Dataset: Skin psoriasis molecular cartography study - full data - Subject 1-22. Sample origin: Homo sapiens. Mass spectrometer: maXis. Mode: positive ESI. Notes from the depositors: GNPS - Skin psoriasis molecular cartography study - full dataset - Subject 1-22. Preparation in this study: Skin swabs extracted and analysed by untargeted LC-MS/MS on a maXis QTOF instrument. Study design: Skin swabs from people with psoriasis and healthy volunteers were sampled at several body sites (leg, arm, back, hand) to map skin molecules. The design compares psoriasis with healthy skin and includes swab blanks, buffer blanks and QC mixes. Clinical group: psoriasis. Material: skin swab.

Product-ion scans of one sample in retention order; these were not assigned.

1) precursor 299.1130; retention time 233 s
(97.0997,0.235)
(149.1306,0.215)
(150.0424,0.207)
(151.1443,0.112)
(155.1048,0.175)
(165.1664,0.143)
(171.1398,0.323)
(185.0600,0.343)
(237.0990,0.135)
(240.2361,0.207)
(249.0022,0.231)
(250.9714,0.187)
(271.0862,0.259)
(295.0599,0.163)
(299.1142,1.000)

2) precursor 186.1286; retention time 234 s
(93.0356,0.077)
(95.0841,0.065)
(107.0527,0.070)
(117.0008,0.064)
(121.0657,0.054)
(128.1013,0.052)
(145.1000,0.118)
(145.9371,0.053)
(157.0985,0.042)
(161.0925,0.064)
(163.1151,1.000)
(164.1172,0.091)
(167.1333,0.081)
(167.9986,0.036)
(177.1275,0.051)
(181.1267,0.367)
(182.1219,0.113)
(186.1298,0.721)

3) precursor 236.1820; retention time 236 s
(86.0962,1.000)
(87.0969,0.480)
(161.0993,0.453)
(190.1114,0.680)
(197.1093,0.440)
(217.0418,0.627)
(229.9944,0.227)

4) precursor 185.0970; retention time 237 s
(83.0860,0.032)
(119.0482,0.054)
(127.0955,0.031)
(135.0793,0.031)
(143.9951,0.042)
(145.1049,0.099)
(163.1140,1.000)
(165.1243,0.046)
(181.1252,0.281)
(183.1349,0.031)
(185.0986,0.036)

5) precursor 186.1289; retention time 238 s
(95.0114,0.048)
(99.0640,0.079)
(117.0724,0.140)
(127.0893,0.063)
(145.1037,0.391)
(146.1053,0.062)
(163.0103,0.070)
(163.1139,1.000)
(164.1209,0.311)
(165.0999,0.061)
(167.1440,0.081)
(181.1248,0.493)
(181.9524,0.060)
(181.9864,0.032)
(182.1281,0.077)
(186.1286,0.806)

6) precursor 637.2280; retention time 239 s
(113.1296,0.141)
(163.0760,0.130)
(203.0616,0.116)
(213.0388,0.162)
(223.1102,0.141)
(271.0495,0.092)
(274.0565,0.127)
(330.9734,0.097)
(349.1106,0.130)
(393.0927,0.084)
(409.1363,0.081)
(412.1343,0.138)
(415.2222,0.135)
(440.1429,0.243)
(443.1752,0.114)
(460.1515,0.146)
(465.1414,0.227)
(476.1278,0.086)
(481.0959,0.114)
(617.3224,0.108)
(635.1988,0.122)
(637.2263,1.000)

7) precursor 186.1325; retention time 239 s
(75.0279,0.060)
(93.0406,0.048)
(99.0634,0.053)
(127.0926,0.062)
(139.0729,0.042)
(145.1033,0.101)
(163.1144,1.000)
(163.9403,0.038)
(164.1129,0.059)
(165.1230,0.042)
(168.1167,0.042)
(169.1250,0.033)
(181.1251,0.397)
(181.9503,0.045)
(182.1204,0.036)
(186.1323,0.826)

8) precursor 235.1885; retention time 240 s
(86.0947,1.000)
(173.0796,0.162)
(213.0815,0.353)
(219.1353,0.146)

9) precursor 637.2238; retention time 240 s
(183.0673,0.314)
(211.0928,0.209)
(226.0625,0.174)
(241.0755,0.128)
(259.0760,0.205)
(267.0968,0.167)
(291.0178,0.174)
(312.1375,0.205)
(358.9824,0.202)
(371.2194,0.151)
(406.2791,0.128)
(408.1960,0.217)
(454.1004,0.124)
(460.1460,0.178)
(479.1104,0.155)
(483.8045,0.124)
(595.1375,0.163)
(609.1938,0.120)
(634.3223,0.163)
(635.3029,0.252)
(635.3353,0.190)
(637.2224,1.000)

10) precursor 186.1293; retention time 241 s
(79.0214,0.077)
(113.0241,0.033)
(145.1041,0.104)
(163.1146,1.000)
(164.1158,0.103)
(181.1239,0.260)
(182.1267,0.044)
(186.1284,0.666)

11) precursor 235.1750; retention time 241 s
(86.0963,0.107)
(159.0668,0.055)
(192.9469,0.038)
(235.1788,1.000)

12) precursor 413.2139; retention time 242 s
(123.0437,0.226)
(137.0575,0.241)
(143.1065,0.218)
(167.1067,0.226)
(219.0470,0.257)
(219.1343,0.222)
(224.0874,0.167)
(230.0325,0.175)
(253.0766,0.191)
(283.1282,0.179)
(286.9777,0.179)
(314.1891,0.167)
(339.1465,0.171)
(343.1281,0.152)
(351.2158,0.160)
(371.0354,0.214)
(371.2570,0.191)
(388.2753,0.191)
(409.2599,0.183)
(411.1867,0.171)
(411.2285,0.296)
(413.2137,1.000)

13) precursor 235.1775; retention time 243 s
(86.0940,0.254)
(99.9847,0.041)
(114.0852,0.049)
(189.1320,0.035)
(190.0857,0.043)
(212.0015,0.033)
(217.1045,0.079)
(218.1096,0.080)
(235.1803,1.000)

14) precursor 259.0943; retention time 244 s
(175.9934,0.154)
(179.1448,0.172)
(181.1279,0.127)
(212.0969,0.157)
(215.0813,0.130)
(215.8949,0.118)
(235.0920,0.109)
(254.9861,0.068)
(259.0915,1.000)

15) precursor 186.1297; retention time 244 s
(99.0616,0.045)
(121.0644,0.032)
(121.0743,0.045)
(127.0935,0.034)
(141.0552,0.035)
(145.1048,0.173)
(162.8728,0.030)
(163.1154,1.000)
(164.1191,0.120)
(181.1265,0.218)
(181.9485,0.034)
(182.1271,0.108)
(186.1308,0.741)

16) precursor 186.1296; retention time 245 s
(78.0066,0.034)
(127.0933,0.067)
(145.1048,0.170)
(163.1140,1.000)
(164.1138,0.068)
(180.0135,0.051)
(181.1238,0.292)
(186.1298,0.725)

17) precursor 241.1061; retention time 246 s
(113.1317,0.183)
(178.9821,0.164)
(222.2306,0.078)
(223.1191,0.178)
(241.1041,1.000)

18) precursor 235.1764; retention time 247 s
(86.0982,1.000)
(176.0757,0.410)
(195.0955,0.404)
(219.1275,0.679)
(231.9288,0.250)

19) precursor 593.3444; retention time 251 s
(83.0506,0.069)
(103.0742,0.058)
(133.0506,0.088)
(137.0602,0.048)
(167.0656,0.052)
(176.1017,0.057)
(196.1005,0.059)
(204.0895,0.059)
(209.0850,0.075)
(233.1344,0.183)
(278.1900,1.000)
(279.2013,0.171)
(280.1700,0.076)
(291.1058,0.052)
(350.2103,0.054)
(367.1228,0.065)
(433.2298,0.055)
(454.8209,0.052)
(527.0663,0.051)
(557.0701,0.062)
(575.3354,0.071)
(591.2961,0.085)

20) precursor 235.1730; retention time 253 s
(86.0972,1.000)
(99.9852,0.372)
(229.9945,0.411)

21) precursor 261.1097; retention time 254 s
(186.0416,0.127)
(221.0739,0.042)
(261.1077,1.000)

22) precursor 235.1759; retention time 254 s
(86.0965,1.000)
(130.9989,0.444)
(148.9748,0.094)
(156.0614,0.082)
(176.0805,0.339)
(194.9270,0.199)
(195.9480,0.316)
(218.1093,0.269)

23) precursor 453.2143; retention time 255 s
(111.0518,0.071)
(137.0971,0.071)
(191.1021,0.073)
(192.1346,0.091)
(207.0974,0.073)
(233.1086,0.076)
(235.0896,0.092)
(241.0482,0.080)
(249.0515,0.065)
(265.9928,0.070)
(267.1552,0.082)
(292.9119,0.067)
(309.1618,0.080)
(323.1523,0.076)
(334.1238,0.067)
(337.0964,0.067)
(371.0551,0.077)
(389.1485,0.073)
(397.2355,0.080)
(400.1594,0.070)
(451.2502,0.214)
(453.2090,1.000)

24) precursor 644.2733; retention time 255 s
(147.0847,0.246)
(181.0487,1.000)
(182.0506,0.518)
(218.0893,0.268)
(235.8718,0.193)
(261.0399,0.175)
(312.1068,0.180)
(325.0908,0.232)
(342.1092,0.224)
(343.0984,0.452)
(345.1144,0.215)
(353.1175,0.215)
(370.8136,0.211)
(373.1746,0.263)
(381.0815,0.219)
(401.1776,0.211)
(411.2856,0.206)
(464.1114,0.294)
(546.9242,0.219)
(603.0236,0.228)
(604.2111,0.184)
(642.2440,0.250)

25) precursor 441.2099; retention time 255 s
(220.0495,0.143)
(228.0336,0.112)
(250.8273,0.109)
(253.1809,0.099)
(283.0840,0.096)
(301.0984,0.099)
(329.2126,0.029)
(336.2805,0.081)
(398.2440,0.086)
(439.1887,0.047)
(441.2051,1.000)

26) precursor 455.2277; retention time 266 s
(93.0724,0.623)
(137.0550,0.649)
(163.1098,0.597)
(197.1279,0.727)
(209.1101,0.701)
(211.0887,0.753)
(245.1344,0.948)
(276.9985,0.857)
(283.1136,0.766)
(295.0405,1.000)
(309.1675,0.273)
(342.2336,0.494)
(357.0191,0.260)
(403.2581,0.572)
(421.2592,0.585)
(429.9738,0.234)
(439.2361,0.558)

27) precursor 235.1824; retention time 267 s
(86.0947,0.140)
(125.0339,0.172)
(193.9768,0.093)
(235.1799,1.000)

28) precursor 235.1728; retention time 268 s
(86.0943,1.000)
(167.1516,0.368)
(208.1680,0.338)

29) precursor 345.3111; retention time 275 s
(141.0048,0.034)
(168.8543,0.045)
(213.0459,0.060)
(240.2318,0.635)
(241.2391,0.030)
(242.2375,0.064)
(243.0969,0.056)
(256.1505,0.065)
(284.2742,0.073)
(291.0073,0.050)
(303.1919,0.072)
(306.9817,0.055)
(311.2123,0.087)
(312.1257,0.064)
(321.8611,0.053)
(327.0397,0.044)
(327.2021,0.036)
(340.2391,0.023)
(341.0676,0.040)
(342.9117,0.068)
(343.2170,0.059)
(345.3093,1.000)

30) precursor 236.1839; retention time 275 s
(86.0964,1.000)
(191.0697,0.504)
(224.0444,0.661)

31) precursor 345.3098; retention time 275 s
(217.0464,0.070)
(240.2345,0.708)
(241.0666,0.140)
(293.2092,0.145)
(302.0247,0.119)
(343.2623,0.086)
(345.3112,1.000)

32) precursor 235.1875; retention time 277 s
(95.0846,0.813)
(125.0298,0.828)
(125.0939,0.578)
(136.0079,1.000)
(177.9037,0.938)
(209.1777,0.938)
(217.0990,0.641)

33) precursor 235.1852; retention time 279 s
(194.1496,0.053)
(210.9677,0.050)
(235.1814,1.000)

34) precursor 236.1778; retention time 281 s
(86.0930,1.000)
(177.1655,0.329)
(208.0555,0.279)
(208.1051,0.093)
(217.1297,0.248)

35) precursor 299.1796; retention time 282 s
(155.1031,0.094)
(209.1911,0.079)
(239.2316,0.195)
(240.2299,1.000)
(241.2386,0.133)
(252.9969,0.096)
(257.2450,0.184)
(261.1346,0.057)

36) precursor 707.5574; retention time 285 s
(177.0488,0.144)
(210.0817,0.221)
(231.0686,0.097)
(240.2227,0.199)
(262.2221,0.102)
(278.1942,0.133)
(317.0737,0.097)
(321.1168,0.171)
(351.1800,0.141)
(354.9745,0.113)
(360.1747,0.097)
(365.2742,1.000)
(366.2825,0.442)
(381.2431,0.138)
(463.2206,0.127)
(499.3455,0.094)
(549.2047,0.141)
(582.2906,0.105)
(652.2305,0.144)
(687.3585,0.163)
(705.3071,0.110)
(707.5676,0.365)

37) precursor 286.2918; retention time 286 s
(240.2313,1.000)
(241.2337,0.186)
(286.2940,0.209)

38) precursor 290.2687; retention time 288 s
(125.0951,0.828)
(129.0875,0.610)
(139.0738,0.844)
(165.0860,0.797)
(177.0141,0.359)
(205.0068,0.875)
(220.0251,0.766)
(220.9301,0.610)
(227.0302,0.625)
(242.2437,1.000)
(243.2534,0.531)
(245.9691,0.734)
(254.2551,0.907)
(255.1946,0.672)
(255.2511,0.860)
(261.0551,0.985)
(288.2877,0.625)

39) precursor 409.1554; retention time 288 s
(175.0344,0.072)
(179.0989,0.119)
(225.1536,0.166)
(247.0872,0.177)
(272.9395,0.162)
(279.0305,0.144)
(305.1031,0.144)
(309.1360,0.177)
(324.9382,0.123)
(349.1424,0.152)
(355.9551,0.191)
(358.0063,0.188)
(368.1587,0.166)
(388.2779,0.181)
(392.1908,0.119)
(402.1503,0.152)
(407.2444,0.061)
(409.1578,1.000)

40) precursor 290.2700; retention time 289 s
(179.0653,0.365)
(194.1122,0.153)
(224.2418,0.483)
(227.0394,0.483)
(242.2477,1.000)

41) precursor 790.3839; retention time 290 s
(105.0694,0.234)
(106.0741,0.032)
(147.0618,0.058)
(267.1245,0.175)
(387.1786,1.000)
(388.1850,0.284)
(389.1891,0.047)
(404.2062,0.401)
(405.2120,0.093)
(409.1626,0.168)
(410.1654,0.037)

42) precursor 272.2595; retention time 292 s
(254.2475,0.653)
(272.2576,1.000)

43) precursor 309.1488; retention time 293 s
(91.0516,0.058)
(107.0492,0.067)
(109.0639,0.067)
(115.0763,0.059)
(159.0755,0.048)
(161.0606,0.142)
(162.0680,0.064)
(163.0682,0.050)
(185.0910,0.054)
(188.0871,0.067)
(191.9951,0.056)
(201.0868,0.058)
(208.0826,0.065)
(229.0837,0.083)
(230.0907,0.050)
(235.0898,0.093)
(249.1250,0.065)
(252.0793,0.048)
(278.1348,0.068)
(291.1863,0.050)
(297.0965,0.061)
(309.1449,1.000)

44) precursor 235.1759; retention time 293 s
(86.0971,0.110)
(125.0057,0.075)
(168.9488,0.037)
(192.0220,0.062)
(193.0051,0.039)
(194.9776,0.093)
(210.9490,0.041)
(235.1790,1.000)

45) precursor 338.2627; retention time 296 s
(109.1028,0.078)
(165.0855,0.106)
(172.9616,0.076)
(223.0979,0.104)
(267.2622,0.067)
(320.2659,0.092)
(336.2275,0.082)
(338.2661,1.000)

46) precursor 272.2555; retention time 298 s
(190.0394,0.103)
(201.0926,0.071)
(208.2079,0.126)
(224.2375,0.100)
(225.0538,0.059)
(229.1540,0.062)
(236.2394,0.068)
(237.2406,0.077)
(254.2466,1.000)
(255.2468,0.252)
(262.0345,0.055)
(272.2576,0.312)

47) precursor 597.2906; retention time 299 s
(109.0636,0.149)
(193.0660,0.089)
(212.1002,0.084)
(224.1365,0.103)
(233.1128,0.105)
(243.1593,0.096)
(256.0824,0.142)
(277.1844,0.091)
(368.9769,0.117)
(398.2685,0.075)
(409.1810,0.119)
(410.1971,0.093)
(423.2114,0.079)
(423.2844,0.079)
(425.2032,0.079)
(429.2092,0.082)
(434.2145,0.140)
(460.2092,0.140)
(526.0010,0.100)
(595.3080,0.149)
(595.3548,0.135)
(597.2971,1.000)

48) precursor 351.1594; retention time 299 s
(146.0572,0.164)
(161.1369,0.126)
(180.0846,0.171)
(184.9981,0.171)
(195.0237,0.134)
(215.1159,0.118)
(230.8294,0.111)
(250.9077,0.126)
(291.1217,0.071)
(291.1579,0.121)
(333.3182,0.118)
(335.2461,0.131)
(349.2055,0.108)
(351.1562,1.000)

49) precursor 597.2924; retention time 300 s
(137.0646,1.000)
(147.1160,0.588)
(167.1063,0.735)
(179.1061,0.765)
(197.0885,0.897)
(227.1314,0.676)
(319.1125,0.691)
(355.2383,0.529)
(361.1856,0.676)
(375.2072,0.691)
(393.2201,0.662)
(396.1044,0.573)
(399.9079,0.632)
(401.2034,0.559)
(423.2027,0.676)
(424.8068,0.706)
(437.2101,0.470)
(447.2413,0.662)
(519.0923,0.808)
(555.0754,0.588)
(570.0167,0.588)
(595.3750,0.515)

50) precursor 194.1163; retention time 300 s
(97.0549,0.791)
(175.1178,1.000)

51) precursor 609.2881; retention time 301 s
(162.0679,0.261)
(165.0064,0.200)
(176.0878,0.265)
(177.1255,0.281)
(179.0099,0.188)
(201.1539,0.185)
(203.1048,0.281)
(205.0853,0.250)
(249.1649,0.227)
(383.2228,0.289)
(392.0337,0.212)
(409.1776,0.192)
(421.2672,0.223)
(440.1831,0.277)
(457.1585,0.208)
(511.1043,0.208)
(517.0071,0.246)
(545.3214,0.308)
(552.3168,0.192)
(591.3002,0.312)
(607.3640,0.258)
(609.2955,1.000)

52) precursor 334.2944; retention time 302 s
(125.0286,0.102)
(176.0606,0.083)
(189.1092,0.062)
(212.2542,0.108)
(231.0581,0.100)
(255.0064,0.087)
(274.0837,0.106)
(280.2610,0.055)
(281.2392,0.104)
(288.2436,0.093)
(294.1107,0.089)
(298.1656,0.089)
(299.2317,0.108)
(312.9136,0.087)
(316.3111,0.032)
(331.2154,0.100)
(334.2980,1.000)

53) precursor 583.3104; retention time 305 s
(113.0647,0.137)
(140.1078,0.199)
(178.0528,0.190)
(193.0431,0.163)
(193.0823,0.154)
(228.1742,0.222)
(236.9288,0.131)
(273.1570,0.141)
(293.1346,0.173)
(340.1933,0.127)
(347.1843,0.190)
(359.1356,0.069)
(380.2360,0.147)
(395.1946,0.516)
(409.2054,0.141)
(423.2033,0.098)
(517.7292,0.101)
(527.2017,0.088)
(564.3245,0.065)
(581.3043,0.046)
(581.3524,0.085)
(583.3027,1.000)

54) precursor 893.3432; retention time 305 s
(137.0620,0.372)
(145.0280,0.271)
(151.0676,0.121)
(177.0530,1.000)
(178.0574,0.135)
(179.0189,0.123)
(179.0629,0.116)
(188.0788,0.145)
(189.0863,0.118)
(201.0553,0.266)
(203.1063,0.164)
(226.1141,0.121)
(248.0577,0.118)
(283.1110,0.123)
(322.0792,0.128)
(327.1506,0.152)
(351.1522,0.147)
(355.1175,0.715)
(356.1257,0.193)
(381.1699,0.159)
(425.1220,0.162)
(609.3188,0.162)

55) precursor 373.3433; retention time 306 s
(99.0771,0.107)
(115.9742,0.070)
(189.0103,0.085)
(214.0508,0.128)
(237.1141,0.109)
(268.2631,1.000)
(269.2707,0.175)
(270.2686,0.051)
(295.0942,0.087)
(311.9778,0.068)
(337.1894,0.098)
(353.3542,0.043)
(355.2206,0.079)
(357.1703,0.040)
(373.3444,0.473)

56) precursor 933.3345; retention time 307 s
(177.0587,0.223)
(214.1413,0.182)
(260.0173,0.190)
(286.9655,0.145)
(305.0835,0.197)
(357.1251,0.230)
(396.1305,0.245)
(403.1628,0.204)
(406.1295,0.197)
(409.1694,0.178)
(463.1357,0.186)
(479.1842,0.253)
(542.7866,0.134)
(547.3641,0.141)
(548.3444,0.130)
(622.2368,0.126)
(635.4045,0.190)
(649.3194,0.134)
(706.7407,0.156)
(739.2671,0.204)
(741.1656,0.126)
(933.3364,1.000)

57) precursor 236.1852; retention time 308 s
(161.0593,1.000)
(178.1654,0.885)
(178.9680,0.754)
(181.0508,0.787)

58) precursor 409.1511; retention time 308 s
(169.0155,0.691)
(209.1121,0.800)
(223.1669,0.455)
(281.1562,0.745)
(289.1216,0.982)
(349.1200,0.291)
(369.2094,0.727)
(370.2373,1.000)
(404.8394,0.436)

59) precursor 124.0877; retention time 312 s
(106.0238,0.136)
(124.0864,1.000)

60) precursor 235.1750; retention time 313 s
(86.0981,1.000)
(119.0506,0.369)
(125.0313,0.219)
(177.1068,0.332)
(195.1560,0.273)
(210.9488,0.241)
(224.0425,0.225)
